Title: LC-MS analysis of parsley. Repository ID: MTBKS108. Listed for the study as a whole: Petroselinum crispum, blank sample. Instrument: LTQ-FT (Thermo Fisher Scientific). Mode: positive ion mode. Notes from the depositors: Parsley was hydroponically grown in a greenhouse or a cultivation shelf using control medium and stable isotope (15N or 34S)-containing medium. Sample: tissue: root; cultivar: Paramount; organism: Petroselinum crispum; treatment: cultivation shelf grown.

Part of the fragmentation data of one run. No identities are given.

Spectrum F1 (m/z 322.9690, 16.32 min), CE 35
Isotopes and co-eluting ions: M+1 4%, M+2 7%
strong (>30%): 232.9402 261.0107 276.9062 286.9995 304.9058
medium (5-30%): 130.0240 193.0125 277.9414 278.9971
weak (<5%): 176.0344

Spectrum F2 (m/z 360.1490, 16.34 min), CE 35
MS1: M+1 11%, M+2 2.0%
strong (>30%): 324.8287 342.8752
medium (5-30%): 180.0418 289.0540 324.1451 342.2407
weak (<5%): 162.9961

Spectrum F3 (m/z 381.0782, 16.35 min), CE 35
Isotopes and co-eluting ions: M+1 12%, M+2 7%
strong (>30%): 362.9467
medium (5-30%): 201.0362 218.9548 275.0410 318.9644 337.0143 345.0631
weak (<5%): 336.0164

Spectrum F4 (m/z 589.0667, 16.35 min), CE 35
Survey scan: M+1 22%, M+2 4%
strong (>30%): 409.0559 427.0084
medium (5-30%): 277.0597 306.9714 319.1168 336.9219 366.9476 391.0142 397.0711 570.9973
weak (<5%): 426.3159

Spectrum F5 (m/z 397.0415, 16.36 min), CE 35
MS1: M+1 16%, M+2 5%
strong (>30%): 248.9643 260.9679 262.9727 280.9607 306.8536 335.0149 351.0431 379.0506
medium (5-30%): 273.0184 288.9907 361.0982
weak (<5%): 279.0203 309.0218 337.0423 353.1436

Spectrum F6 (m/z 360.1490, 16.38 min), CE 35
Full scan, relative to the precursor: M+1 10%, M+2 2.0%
strong (>30%): 324.9897 342.9023
medium (5-30%): 288.9061 306.9230 324.3292

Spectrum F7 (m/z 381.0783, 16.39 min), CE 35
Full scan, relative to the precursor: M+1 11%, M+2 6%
strong (>30%): 337.0405 362.9923
medium (5-30%): 201.0138 219.0250 275.0284 319.0609 336.0559 345.0927

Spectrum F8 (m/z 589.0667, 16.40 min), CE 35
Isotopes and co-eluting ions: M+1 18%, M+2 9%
strong (>30%): 367.0273 409.0912 427.1335
medium (5-30%): 277.0208 306.9517 336.9778 391.1328 396.9826 426.4474 455.1381 571.0725
weak (<5%): 288.9083 396.0959

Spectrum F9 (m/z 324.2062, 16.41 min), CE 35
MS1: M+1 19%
strong (>30%): 268.1336

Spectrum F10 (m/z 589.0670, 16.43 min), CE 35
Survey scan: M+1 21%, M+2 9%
strong (>30%): 409.0880 427.0991
medium (5-30%): 276.9405 307.0259 319.0730 366.9022 391.0425 395.9930 397.0809 571.0847
weak (<5%): 336.8926 455.1743 544.3068 545.1517

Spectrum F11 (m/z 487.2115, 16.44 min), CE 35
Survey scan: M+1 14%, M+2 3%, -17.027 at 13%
strong (>30%): 336.3118 389.2002 469.4613
medium (5-30%): 353.2931 370.9958 440.9558 442.3126

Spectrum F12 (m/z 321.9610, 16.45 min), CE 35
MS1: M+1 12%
strong (>30%): 277.9412
medium (5-30%): 129.9180

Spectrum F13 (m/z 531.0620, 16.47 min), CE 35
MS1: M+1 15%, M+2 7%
strong (>30%): 396.9946
medium (5-30%): 277.1026 306.9905 309.0471 336.8636 351.1068 369.0745

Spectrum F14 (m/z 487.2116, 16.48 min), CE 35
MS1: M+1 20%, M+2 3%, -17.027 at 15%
strong (>30%): 353.0850 383.6366 420.5652 461.0844 469.6378

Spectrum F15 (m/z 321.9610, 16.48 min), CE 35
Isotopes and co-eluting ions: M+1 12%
strong (>30%): 277.9604
medium (5-30%): 129.9678

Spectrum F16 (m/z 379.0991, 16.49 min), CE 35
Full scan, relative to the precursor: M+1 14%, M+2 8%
strong (>30%): 305.2564 360.9796
medium (5-30%): 129.0227 216.1942 254.9992 273.1091 288.7978 316.9617 335.0382 342.9370 362.4375
weak (<5%): 168.1391 334.0116

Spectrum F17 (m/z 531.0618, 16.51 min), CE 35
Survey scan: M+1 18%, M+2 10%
strong (>30%): 397.0268
medium (5-30%): 277.0789 306.8991 309.0649 336.8141 369.0765
weak (<5%): 351.1951

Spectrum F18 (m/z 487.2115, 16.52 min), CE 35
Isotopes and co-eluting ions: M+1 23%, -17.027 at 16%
strong (>30%): 353.1133 370.7995 388.9581 441.0450 441.8934 451.2832 461.3608 469.1256

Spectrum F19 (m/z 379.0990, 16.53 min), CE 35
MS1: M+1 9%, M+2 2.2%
strong (>30%): 305.2964 361.0216
medium (5-30%): 272.9378 317.2166
weak (<5%): 129.1225

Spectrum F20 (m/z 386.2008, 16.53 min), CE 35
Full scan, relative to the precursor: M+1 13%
strong (>30%): 277.0482 298.0073 340.3346 345.0623 368.1267
medium (5-30%): 178.1976 226.2542 230.8406 258.9964 279.7994 282.0258 287.8594 302.3343 311.2334 318.7426 351.3347 369.1863

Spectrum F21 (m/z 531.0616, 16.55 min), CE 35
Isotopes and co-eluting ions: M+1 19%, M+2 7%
strong (>30%): 396.9532
medium (5-30%): 277.0508 306.9105 336.8501 351.0241 369.0555

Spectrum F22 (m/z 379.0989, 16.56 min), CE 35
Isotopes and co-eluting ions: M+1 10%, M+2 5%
strong (>30%): 305.3228 361.0689
medium (5-30%): 288.9124 317.0049 326.3198 335.0425 350.2073
weak (<5%): 333.0942

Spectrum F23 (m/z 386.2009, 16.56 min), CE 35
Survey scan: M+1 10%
strong (>30%): 324.2189 341.8225 344.9494 367.9468
medium (5-30%): 115.0130 163.0721 207.1997 241.0054 253.8297 257.0472 270.0319 282.2006 295.1407 305.0894 328.1444 340.2346 358.2635 364.4402 367.0927

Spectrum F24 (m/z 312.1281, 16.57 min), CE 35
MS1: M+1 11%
strong (>30%): 182.9581
medium (5-30%): 129.9913 147.0065 165.0906 271.0245

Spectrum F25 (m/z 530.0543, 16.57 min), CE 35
strong (>30%): 395.1107 396.1313
medium (5-30%): 203.2018 276.2274 288.2949 304.8024 368.0261 376.7530 403.0841 439.9721 468.0001 480.1284 511.3522 512.1227
weak (<5%): 359.1251 412.7947

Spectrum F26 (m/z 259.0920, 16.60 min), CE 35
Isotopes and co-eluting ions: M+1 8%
strong (>30%): 129.9891

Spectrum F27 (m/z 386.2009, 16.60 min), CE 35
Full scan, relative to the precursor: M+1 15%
strong (>30%): 279.9375 295.2195 340.0062 345.1058 368.1519
medium (5-30%): 115.0308 208.8776 233.8595 270.3147 282.0678 288.1292 294.0393 296.2094 298.0801 303.8240 358.0000 376.8758
weak (<5%): 340.7086

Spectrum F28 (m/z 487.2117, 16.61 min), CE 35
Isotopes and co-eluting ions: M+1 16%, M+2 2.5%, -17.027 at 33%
strong (>30%): 146.9081 353.0922 354.8385 359.0455 360.0939 361.0893 388.1505
medium (5-30%): 425.4054 439.6985

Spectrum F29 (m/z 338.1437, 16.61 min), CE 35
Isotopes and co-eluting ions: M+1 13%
strong (>30%): 130.0074 291.9937
medium (5-30%): 202.0002 276.1269 319.8210
weak (<5%): 208.9073

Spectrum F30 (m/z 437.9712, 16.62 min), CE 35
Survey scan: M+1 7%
strong (>30%): 394.0070
medium (5-30%): 392.0301

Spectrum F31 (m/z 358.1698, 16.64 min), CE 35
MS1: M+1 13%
strong (>30%): 294.8937 340.8338
medium (5-30%): 225.9090 258.9128 276.7252 314.0197 340.1032

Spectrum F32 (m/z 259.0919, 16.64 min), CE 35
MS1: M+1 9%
strong (>30%): 129.8918

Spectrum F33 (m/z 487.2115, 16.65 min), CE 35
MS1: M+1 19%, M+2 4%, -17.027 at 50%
strong (>30%): 201.0490 314.9919 324.8191 327.0438 354.9883 360.0336 470.9661 477.6596

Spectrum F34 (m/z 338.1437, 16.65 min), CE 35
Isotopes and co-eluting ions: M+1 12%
strong (>30%): 130.0025 292.0191
medium (5-30%): 162.9916 201.8707 276.1574 294.0680 320.1750

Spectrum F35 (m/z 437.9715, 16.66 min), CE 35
strong (>30%): 394.0948
medium (5-30%): 392.0808 419.1063

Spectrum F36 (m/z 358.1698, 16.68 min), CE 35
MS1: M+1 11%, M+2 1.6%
strong (>30%): 295.0445 340.8553
medium (5-30%): 114.8854 208.8107 259.1031 312.2043 339.9588
weak (<5%): 314.2043

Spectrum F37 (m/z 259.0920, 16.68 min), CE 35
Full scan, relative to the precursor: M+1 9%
strong (>30%): 129.9416

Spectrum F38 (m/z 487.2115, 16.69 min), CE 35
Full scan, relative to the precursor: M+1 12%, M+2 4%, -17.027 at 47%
strong (>30%): 359.9752
medium (5-30%): 354.1202 399.2408 426.7208

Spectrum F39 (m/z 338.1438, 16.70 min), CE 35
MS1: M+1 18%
strong (>30%): 129.9937 291.8286
medium (5-30%): 276.2202 293.9136 320.1016
weak (<5%): 208.8283

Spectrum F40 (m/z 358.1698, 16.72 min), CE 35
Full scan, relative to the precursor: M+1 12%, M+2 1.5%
strong (>30%): 294.9600
medium (5-30%): 208.9893 258.7883
